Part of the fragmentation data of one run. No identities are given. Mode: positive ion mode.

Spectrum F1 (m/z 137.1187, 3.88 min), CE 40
50-100%: m/z 91.1132
20-50%: m/z 90.1099 121.0396
5-20%: m/z 89.0976
0-5%: m/z 56.9651 73.0648 74.0787 74.0867 75.0627 88.0578 88.0943 89.1062 91.0317 91.0542

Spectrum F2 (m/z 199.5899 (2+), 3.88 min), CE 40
50-100%: m/z 72.9372 85.0760 141.0786 141.9586 159.9691 201.1721
20-50%: m/z 59.0598 86.0791 110.0713 113.9637 128.9508 140.0752 155.9747 177.9564

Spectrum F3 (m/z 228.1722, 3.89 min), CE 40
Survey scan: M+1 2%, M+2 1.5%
50-100%: m/z 89.0419
5-20%: m/z 63.0911 88.0385
0-5%: m/z 62.0878 151.1253 165.0853 166.0887 228.1720

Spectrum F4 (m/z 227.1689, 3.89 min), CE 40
50-100%: m/z 89.0419
5-20%: m/z 63.0911 88.0385
0-5%: m/z 62.0877 87.0353 151.1258 165.0855 166.0888 227.1692

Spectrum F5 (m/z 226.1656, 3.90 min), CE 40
50-100%: m/z 89.0418
20-50%: m/z 88.0385
5-20%: m/z 63.0911
0-5%: m/z 62.0878 87.0352 150.1220 151.1255 165.0852 166.0888 226.1652

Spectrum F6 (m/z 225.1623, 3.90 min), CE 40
50-100%: m/z 89.0419
20-50%: m/z 88.0386
5-20%: m/z 63.0911 87.0352
0-5%: m/z 60.0439 62.0878 85.0285 86.0317 150.1218 151.1253 164.0820 165.0854

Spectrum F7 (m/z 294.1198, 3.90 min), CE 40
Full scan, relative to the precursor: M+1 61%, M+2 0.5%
50-100%: m/z 163.0615
20-50%: m/z 164.0649
5-20%: m/z 84.0808 165.0685
0-5%: m/z 70.0653 74.0787 84.0445 85.0841 86.0964 89.0976 115.0879 121.0396 129.1026 138.0546

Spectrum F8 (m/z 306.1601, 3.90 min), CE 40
50-100%: m/z 170.0850
20-50%: m/z 169.0816
0-5%: m/z 70.0653 72.0808 74.0786 76.0941 84.0445 84.0808 88.0578 88.0942 89.0976 127.0600 135.1225 168.0782

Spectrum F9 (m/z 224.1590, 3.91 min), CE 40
50-100%: m/z 88.0385 89.0418
5-20%: m/z 62.0877 63.0911 85.0284 86.0318 87.0352
0-5%: m/z 70.0652 72.0808 155.9747 160.0670 163.0788 164.0818 165.0851

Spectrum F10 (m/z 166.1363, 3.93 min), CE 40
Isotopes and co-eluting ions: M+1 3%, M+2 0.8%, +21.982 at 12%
50-100%: m/z 105.0925
20-50%: m/z 104.0891
5-20%: m/z 84.9597 103.0857 104.1084 122.1190
0-5%: m/z 58.0654 61.0754 75.0545 103.1051 120.0806 121.1159 148.0418 166.1366

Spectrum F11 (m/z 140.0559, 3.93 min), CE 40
50-100%: m/z 138.0493
20-50%: m/z 140.0559
5-20%: m/z 91.1131 114.0484
0-5%: m/z 56.9425 72.9372 97.0499 98.0532 111.0384 113.0449 120.0389 121.0396 123.0490 124.0520

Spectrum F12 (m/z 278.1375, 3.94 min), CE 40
50-100%: m/z 142.0625
20-50%: m/z 141.0592
0-5%: m/z 85.0283 140.0559 143.0592 143.0688

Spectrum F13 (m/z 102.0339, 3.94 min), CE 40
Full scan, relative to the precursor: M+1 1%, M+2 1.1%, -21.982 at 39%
50-100%: m/z 100.0757
0-5%: m/z 56.9651 58.0291 60.0447 69.0336 70.0126 79.0179

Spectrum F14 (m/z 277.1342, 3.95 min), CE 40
50-100%: m/z 142.0626
20-50%: m/z 141.0592
0-5%: m/z 85.0284 140.0559

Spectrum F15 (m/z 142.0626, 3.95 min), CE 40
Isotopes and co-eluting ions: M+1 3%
50-100%: m/z 142.0626
0-5%: m/z 79.0178 84.9597 98.0534 114.0484 124.0521 140.0558

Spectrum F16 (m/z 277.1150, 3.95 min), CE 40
50-100%: m/z 142.0626
20-50%: m/z 141.0592
0-5%: m/z 85.0284 140.0560 157.0735

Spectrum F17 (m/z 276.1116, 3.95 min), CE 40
50-100%: m/z 141.0592 142.0626
5-20%: m/z 85.0284 140.0560
0-5%: m/z 70.0652 72.0808 84.0808 86.0318 115.0390 139.0526 156.0700 157.0735

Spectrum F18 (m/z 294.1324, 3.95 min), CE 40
50-100%: m/z 157.0735
20-50%: m/z 156.0701
0-5%: m/z 74.0787 84.0809 140.0468 158.0573 158.0707 159.0283 160.0311 163.0613

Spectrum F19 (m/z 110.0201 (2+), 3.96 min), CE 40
50-100%: m/z 87.0041
20-50%: m/z 113.9638
5-20%: m/z 77.9988 79.0179 87.5058 88.0042 96.0094 97.0096 108.0808 131.9743
0-5%: m/z 56.9651 86.0064 88.0231 88.5031

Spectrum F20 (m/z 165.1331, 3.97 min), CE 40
50-100%: m/z 84.9597 105.0925
20-50%: m/z 104.0892
5-20%: m/z 59.0598 74.0786 103.0858 104.1085 106.0684 120.0809 122.1190
0-5%: m/z 58.0655 103.1051 117.1012 121.1159

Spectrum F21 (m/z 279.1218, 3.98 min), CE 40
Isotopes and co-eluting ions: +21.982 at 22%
50-100%: m/z 142.0626
20-50%: m/z 141.0593
5-20%: m/z 157.0736
0-5%: m/z 70.0652 72.0809 74.0786 76.0942 84.0444 84.0807 100.0950 103.1052 110.0713 143.0688 149.0235

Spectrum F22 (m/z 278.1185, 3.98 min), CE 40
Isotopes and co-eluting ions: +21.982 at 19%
50-100%: m/z 142.0627
20-50%: m/z 141.0593
5-20%: m/z 157.0735
0-5%: m/z 70.0653 72.0808 74.0786 76.0942 84.0445 84.0808 110.0713 140.0559 143.0698 149.0235 178.0350

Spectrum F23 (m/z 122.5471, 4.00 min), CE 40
50-100%: m/z 79.0178
20-50%: m/z 70.0126 88.0231
5-20%: m/z 56.9650 61.0075 74.0784 76.0942
0-5%: m/z 100.0415

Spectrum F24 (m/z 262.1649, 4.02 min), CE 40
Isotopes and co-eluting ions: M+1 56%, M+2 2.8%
50-100%: m/z 85.0284
5-20%: m/z 60.0810 86.0317 103.0389 145.0495 262.1645
0-5%: m/z 59.0494 70.0652 72.0808 74.0786 76.0942 101.0598 115.0881 144.1019

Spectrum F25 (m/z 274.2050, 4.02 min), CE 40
50-100%: m/z 89.0418
5-20%: m/z 63.0910 88.0385 106.0764 107.0524 123.0804
0-5%: m/z 62.0594 70.0652 72.0808 74.0785 84.0808 151.0694 151.1251 274.2053

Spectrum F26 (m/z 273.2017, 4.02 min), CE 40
50-100%: m/z 89.0418
5-20%: m/z 63.0910 88.0385 106.0764 107.0524 123.0804
0-5%: m/z 62.0594 70.0652 72.0808 74.0785 84.0808 151.0695 151.1254 273.2014

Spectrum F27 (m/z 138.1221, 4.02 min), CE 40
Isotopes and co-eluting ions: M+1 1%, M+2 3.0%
50-100%: m/z 91.1132
20-50%: m/z 76.0942 90.1099
5-20%: m/z 56.9651 81.0335 105.0203 120.0446 121.0396
0-5%: m/z 74.0867 75.0909 96.0150 97.9915 116.9720 136.0617

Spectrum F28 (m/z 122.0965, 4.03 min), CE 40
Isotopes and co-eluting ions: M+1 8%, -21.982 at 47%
50-100%: m/z 122.0963
5-20%: m/z 79.0178
0-5%: m/z 56.9650 61.0074 70.0126 74.0785 76.0942 88.0231 100.0413

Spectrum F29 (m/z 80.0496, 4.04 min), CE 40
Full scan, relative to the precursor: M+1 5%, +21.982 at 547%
50-100%: m/z 53.0025 56.9650 80.0494
5-20%: m/z 53.0390 63.9979
0-5%: m/z 54.0059 57.0337 60.9579 61.0753 71.0127

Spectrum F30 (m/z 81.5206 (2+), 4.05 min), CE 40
50-100%: m/z 53.0026 55.0546 84.0809
20-50%: m/z 56.9652 67.5100 71.0293 83.0492 83.0604
5-20%: m/z 53.0390 58.5049 59.5214 76.5153 79.0544 83.0856

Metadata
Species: Caenorhabditis elegans
Extract: Unfractionated
Method: positive mode
Treatment: heat shock
Title: Heatshock response of C. elegans using IROA (II)
